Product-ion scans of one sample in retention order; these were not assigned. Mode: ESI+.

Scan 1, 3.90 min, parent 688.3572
strong (>30%): 437.2031 409.2072 338.1360 169.1381
medium (5-30%): 573.3127 438.2051 410.2322 393.2304 388.7469 385.2242 367.2307 339.1390 336.2043 310.2126 302.1539 282.2198 241.0859 217.1376 197.1310 170.1403 155.0865 116.0760
weak (<5%): 683.3982 467.2708 292.1348 255.1006 254.1555 245.1309

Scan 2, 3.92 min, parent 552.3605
strong (>30%): 229.1575 211.1483
medium (5-30%): 324.2291 306.2222 230.1599 212.1492 183.1523
weak (<5%): 244.1317 226.1226

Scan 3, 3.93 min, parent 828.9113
strong (>30%): 341.1843 244.1330
medium (5-30%): 673.3424 645.3458 531.2566 526.2721 436.2498 435.2063 434.2047 406.2100 395.2287 342.1867 323.1750 245.1337 226.1243 209.0959 181.1022 115.0941
weak (<5%): 674.3410 296.1653 263.1413 198.1277

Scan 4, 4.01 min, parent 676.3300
strong (>30%): 263.1428 226.1589
medium (5-30%): 489.2422 389.2231 376.1720 326.1739 264.1465 245.1305 229.1070 217.1369 209.0959 201.1089 181.1043 129.1091 120.0872
weak (<5%): 431.2229 377.1798 373.2235 358.1598 328.1703 197.1359 166.0917

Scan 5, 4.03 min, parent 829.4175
strong (>30%): 341.1844 244.1331
medium (5-30%): 674.3402 673.3377 645.3406 531.2543 526.2688 435.2078 434.2039 406.2093 395.2283 342.1869 323.1734 296.1637 245.1349 226.1230 209.0963 115.0929
weak (<5%): 436.2515 377.2220 367.2342 278.1520 198.1270 147.0822

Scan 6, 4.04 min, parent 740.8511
strong (>30%): 263.1406
medium (5-30%): 714.3809 633.3458 588.2999 417.2104 389.2148 360.1907 358.1455 341.1823 326.1722 264.1434 261.0959 245.1296 233.0983 226.1585 217.1390 209.0965 197.1360 185.0944 167.0872 129.1099

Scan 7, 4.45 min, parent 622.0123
strong (>30%): 558.0140 540.0079 477.9883 455.9879 393.9705
medium (5-30%): 541.0137 478.9843 475.9952 415.9739 413.9753 391.9799 353.9632 351.9612 349.9669 331.9608 329.9588 311.9585 292.9264 289.9438 287.9483 269.9369 267.9440 247.9308 245.9409 204.9814

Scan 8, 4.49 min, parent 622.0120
strong (>30%): 558.0096 540.0050 477.9878 475.9920 455.9866 393.9689
medium (5-30%): 559.0172 541.0118 457.9861 415.9749 413.9761 373.9630 351.9661 331.9551 329.9630 309.9516 291.9399 290.9313 289.9488 287.9521 274.9328 269.9543 267.9425 245.9398 125.9985

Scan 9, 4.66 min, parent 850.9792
strong (>30%): 437.2054 409.2112 338.1373 231.1750 169.1391
medium (5-30%): 711.3962 683.4053 630.8449 616.8535 615.8765 607.3120 559.3323 551.2920 550.2891 517.8140 510.8040 461.7713 461.2732 441.3084 438.2073 410.2180 367.2354 339.1413 324.2305 310.2126 211.1487 197.1332 183.1529

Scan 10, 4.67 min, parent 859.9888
strong (>30%): 550.2868 441.3065 437.2045 409.2106 338.1369 231.1752 169.1387
medium (5-30%): 711.3975 630.8472 616.8520 615.8757 607.3098 551.2911 522.2975 517.8149 510.8076 461.2742 442.3108 438.2067 410.2151 367.2347 339.1408 324.2310 310.2149 232.1794 211.1496 197.1323 183.1526

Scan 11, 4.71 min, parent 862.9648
strong (>30%): 441.3107 438.2068 437.2052 409.2110 338.1373 231.1752 211.1510 169.1385
medium (5-30%): 683.3940 630.8403 616.3763 615.8790 607.3076 551.2923 550.2905 518.3246 510.8021 496.8076 461.2705 442.3087 410.2169 367.2401 339.1418 324.2303 241.0858 197.1330 183.1536 170.1391

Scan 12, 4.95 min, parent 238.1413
strong (>30%): 178.1267
medium (5-30%): 179.1284 150.1314 148.0807 136.1170 119.0902 109.0710
weak (<5%): 135.1117

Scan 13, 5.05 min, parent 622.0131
strong (>30%): 540.0050 477.9869 393.9746
medium (5-30%): 559.0150 558.0171 541.0109 475.9908 457.9829 455.9883 415.9753 413.9748 394.9732 352.9445 351.9617 334.9386 331.9571 329.9646 311.9503 309.9536 292.9246 290.9276 289.9476 287.9464 274.9347 269.9382 245.9456 243.9468 204.9812

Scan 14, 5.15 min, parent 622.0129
strong (>30%): 558.0154 540.0054 477.9893 455.9887 393.9752
medium (5-30%): 541.0076 478.9861 475.9957 457.9825 415.9765 413.9812 353.9574 351.9563 349.9637 331.9560 329.9568 291.9433 290.9379 289.9474 287.9492 285.9550 269.9386 267.9453 125.9979

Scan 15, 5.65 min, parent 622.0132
strong (>30%): 540.0058 477.9839
medium (5-30%): 558.0127 541.0064 475.9956 457.9846 455.9897 415.9702 413.9771 393.9725 391.9774 373.9615 353.9597 351.9608 331.9581 309.9699 291.9400 290.9360 289.9432 287.9465 274.9341 269.9410 125.9953

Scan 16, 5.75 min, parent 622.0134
strong (>30%): 540.0035 477.9889 393.9692
medium (5-30%): 558.0154 541.0111 478.9739 475.9959 455.9821 415.9717 413.9764 395.9674 351.9625 331.9557 329.9577 311.9458 292.9330 290.9269 289.9458 267.9453 247.9344 245.9417 186.9665 125.9980

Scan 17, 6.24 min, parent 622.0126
strong (>30%): 540.0051 477.9889
medium (5-30%): 558.0161 541.0093 475.9969 455.9882 415.9701 413.9744 395.9679 393.9716 373.9676 351.9636 349.9662 331.9557 311.9497 309.9548 290.9281 289.9515 287.9501 269.9416 267.9420 245.9407

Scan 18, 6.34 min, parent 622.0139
strong (>30%): 558.0162 540.0063 477.9887 393.9703
medium (5-30%): 559.0168 541.0068 475.9940 455.9857 415.9716 413.9754 395.9729 371.9678 353.9579 351.9608 331.9566 329.9682 290.9365 289.9474 269.9401

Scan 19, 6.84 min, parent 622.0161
strong (>30%): 540.0055 477.9875 393.9703
medium (5-30%): 558.0136 541.0110 475.9911 457.9772 455.9827 415.9689 413.9761 351.9572 333.9484 331.9556 309.9437 290.9267 269.9385 267.9399 125.9982

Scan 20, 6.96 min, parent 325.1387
strong (>30%): 223.0788 195.0846 178.0818 167.0909
medium (5-30%): 251.0723 233.0639 224.0835 205.0750 196.0876 194.0757 179.0889 177.0742 168.0935 165.0759 152.0673
weak (<5%): 166.0809

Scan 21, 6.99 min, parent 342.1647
strong (>30%): 223.0792 195.0846 167.0906
medium (5-30%): 252.0762 251.0765 234.0680 233.0627 224.0837 205.0731 196.0886 194.0762 179.0891 178.0807 177.0737 168.0948 165.0720
weak (<5%): 206.0746 180.0930

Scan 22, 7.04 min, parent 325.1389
strong (>30%): 223.0792 205.0715 195.0858 179.0891 178.0825 167.0900
medium (5-30%): 233.0645 224.0837 206.0744 196.0881 194.0770 177.0748 176.0675 168.0909 166.0832 165.0740 152.0686 105.0409
weak (<5%): 180.0929

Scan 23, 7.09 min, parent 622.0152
strong (>30%): 558.0189 540.0068 477.9891
medium (5-30%): 541.0034 475.9914 457.9838 455.9879 415.9767 413.9755 393.9689 353.9617 351.9653 331.9547 299.1612 290.9330 289.9488 287.9527 269.9379

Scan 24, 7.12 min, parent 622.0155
strong (>30%): 558.0163 540.0030 477.9908 475.9940 393.9709
medium (5-30%): 541.0063 455.9845 415.9672 413.9759 373.9683 351.9620 331.9570 309.9484 290.9306 289.9429 269.9416 247.9292

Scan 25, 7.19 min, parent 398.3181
strong (>30%): 352.3221 184.1365
medium (5-30%): 353.3239 230.1440 212.1302 166.1270 156.0700 138.1329 128.0768
weak (<5%): 185.1404 144.0703

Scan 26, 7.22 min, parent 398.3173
strong (>30%): 352.3228 184.1380
medium (5-30%): 353.3269 230.1426 156.0709 138.1326 128.0769
weak (<5%): 166.1284 144.0690 98.0660

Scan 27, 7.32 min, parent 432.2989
strong (>30%): 387.3077 386.3067 218.1218
medium (5-30%): 246.1150 219.1256 200.1100 172.1155
weak (<5%): 264.1291 173.1197 119.0879

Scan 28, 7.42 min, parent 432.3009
strong (>30%): 387.3084 386.3064 218.1220
medium (5-30%): 246.1142 219.1276 200.1104 172.1174

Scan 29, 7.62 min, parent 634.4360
strong (>30%): 291.2350 247.2093
medium (5-30%): 292.2360 273.2251 248.2117 209.1202 177.1177 165.0955 147.0871 135.0888 133.0912 121.0704
weak (<5%): 191.1121

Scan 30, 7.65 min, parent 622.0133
strong (>30%): 558.0126 540.0040 477.9860 393.9731
medium (5-30%): 475.9938 455.9843 415.9786 413.9763 373.9613 352.9435 351.9627 349.9626 333.9556 331.9565 290.9279 289.9456 274.9342 269.9395 125.9974

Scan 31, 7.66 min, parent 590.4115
strong (>30%): 291.2332 247.2087
medium (5-30%): 292.2381 273.2229 248.2111 245.1955 209.1185 177.1203 165.0935 147.0862 133.0923 121.0713

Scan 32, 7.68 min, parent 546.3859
strong (>30%): 291.2346 247.2084
medium (5-30%): 403.2332 292.2384 248.2129 209.1197 177.1191 165.0952 147.0869 135.0894 133.0927 121.0698
weak (<5%): 163.1161

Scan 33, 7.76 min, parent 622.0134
strong (>30%): 540.0063 477.9879 475.9940
medium (5-30%): 558.0177 455.9861 415.9791 413.9734 393.9731 351.9629 349.9666 331.9587 329.9540 290.9361 289.9519

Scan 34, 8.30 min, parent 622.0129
strong (>30%): 540.0078 477.9892 475.9970
medium (5-30%): 558.0164 455.9867 413.9751 393.9710 331.9541 289.9451

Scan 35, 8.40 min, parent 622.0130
strong (>30%): 540.0050 477.9844 393.9719
medium (5-30%): 558.0159 541.0014 475.9883 457.9794 455.9938 415.9731 413.9781 352.9490 351.9563 331.9578 290.9325 245.9409

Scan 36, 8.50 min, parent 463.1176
strong (>30%): 299.0633 281.0548 225.0474 223.0675 207.0357
medium (5-30%): 355.0755 301.0591 300.0683 285.0143 283.0374 282.0560 267.0074 265.0227 227.0421 226.0469 224.0670 208.0347 149.0499

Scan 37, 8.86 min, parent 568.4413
strong (>30%): 368.3542 311.2982
medium (5-30%): 369.3571 312.3026 123.1215 102.0976
weak (<5%): 394.3673

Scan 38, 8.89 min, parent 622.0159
strong (>30%): 540.0063 475.9963 393.9737
medium (5-30%): 619.1090 601.1034 558.0169 541.0054 477.9890 455.9795 415.9727 413.9756 373.9600 351.9597 331.9557 291.9359 287.9524 269.9402

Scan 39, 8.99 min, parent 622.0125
strong (>30%): 558.0165 540.0060 477.9917 455.9886
medium (5-30%): 475.9953 413.9814 393.9741 351.9597 331.9562 290.9299 289.9475 287.9500 269.9393

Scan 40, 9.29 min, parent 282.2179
strong (>30%): 134.1020
medium (5-30%): 211.1389 210.1313 135.1049 106.0720

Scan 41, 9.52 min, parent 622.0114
strong (>30%): 558.0178 540.0078 477.9933 455.9906
medium (5-30%): 541.0110 475.9928 415.9763 413.9823 393.9698 333.9546 331.9623 329.9592 269.9366

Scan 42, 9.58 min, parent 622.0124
strong (>30%): 558.0183 540.0064 477.9852 413.9789
medium (5-30%): 541.0024 475.9992 455.9843 415.9712 393.9698 351.9695 331.9587 269.9388

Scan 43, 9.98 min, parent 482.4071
strong (>30%): 437.4168 436.4140
medium (5-30%): 438.4216 230.1429 184.1394 156.0683 138.1330 128.0737 98.0669
weak (<5%): 212.1316

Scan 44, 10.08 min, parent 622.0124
strong (>30%): 620.1003 619.0949 558.0164 540.0042 477.9863 475.9909 413.9758
medium (5-30%): 541.0088 481.4205 455.9802 393.9739 331.9589 287.9537 269.9384

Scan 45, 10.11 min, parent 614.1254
strong (>30%): 418.9967 415.0368 400.9853 359.0296 355.0702 344.9798 341.0185 300.0656 299.0640 281.0541 225.0465 223.0667 207.0346
medium (5-30%): 476.0029 475.0022 416.0345 401.9840 361.0280 360.0327 357.0562 342.0166 326.9662 285.0122 267.0007 226.0460 224.0662 167.0591 149.0517

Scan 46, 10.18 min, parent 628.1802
strong (>30%): 355.0704 299.0636 285.0121 223.0671
medium (5-30%): 371.1004 360.0302 359.0297 357.0694 356.0720 341.0183 301.0608 300.0645 286.0115 282.0562 281.0547 267.0014 225.0473 224.0662 207.0355
weak (<5%): 429.0865 287.0114 268.0020

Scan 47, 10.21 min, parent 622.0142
strong (>30%): 558.0190 540.0048 477.9868 393.9727
medium (5-30%): 541.0025 475.9957 457.9792 455.9836 415.9692 413.9757 395.9614 353.9512 351.9623 349.9655 331.9597 309.9669 290.9273 289.9454 287.9550 269.9471

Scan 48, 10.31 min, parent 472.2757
strong (>30%): 199.1029
medium (5-30%): 286.0927 200.1074 198.0948
weak (<5%): 231.0774 230.0643 215.0448

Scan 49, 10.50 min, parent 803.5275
strong (>30%): 413.2661
medium (5-30%): 414.2689 301.1430

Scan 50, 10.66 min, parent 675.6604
strong (>30%): 338.3440 321.3163
medium (5-30%): 537.4888 535.4692 339.3482 322.3195 304.3060 303.3047 268.2680 212.2052
weak (<5%): 282.2798 254.2504 240.2381 226.2229

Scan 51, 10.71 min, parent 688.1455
strong (>30%): 489.0574 419.9948 418.9952 415.0383 401.9876 400.9844 359.0321 355.0697 299.0628 281.0551 225.0465 223.0686
medium (5-30%): 549.4852 475.0022 420.9942 416.0398 402.9831 360.0340 356.0743 344.9790 341.0213 326.9688 300.0674 285.0116 239.1011 224.0679 207.0352 149.0500

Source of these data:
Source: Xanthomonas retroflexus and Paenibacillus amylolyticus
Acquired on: microTOF LC
Preparation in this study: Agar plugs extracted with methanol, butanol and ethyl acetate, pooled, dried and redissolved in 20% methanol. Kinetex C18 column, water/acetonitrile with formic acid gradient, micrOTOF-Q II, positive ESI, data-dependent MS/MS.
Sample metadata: time: 24 h; extract: pooled methanol, butanol and ethyl acetate; treatment: co-culture interaction zone; medium: 50% tryptic soy agar
Title: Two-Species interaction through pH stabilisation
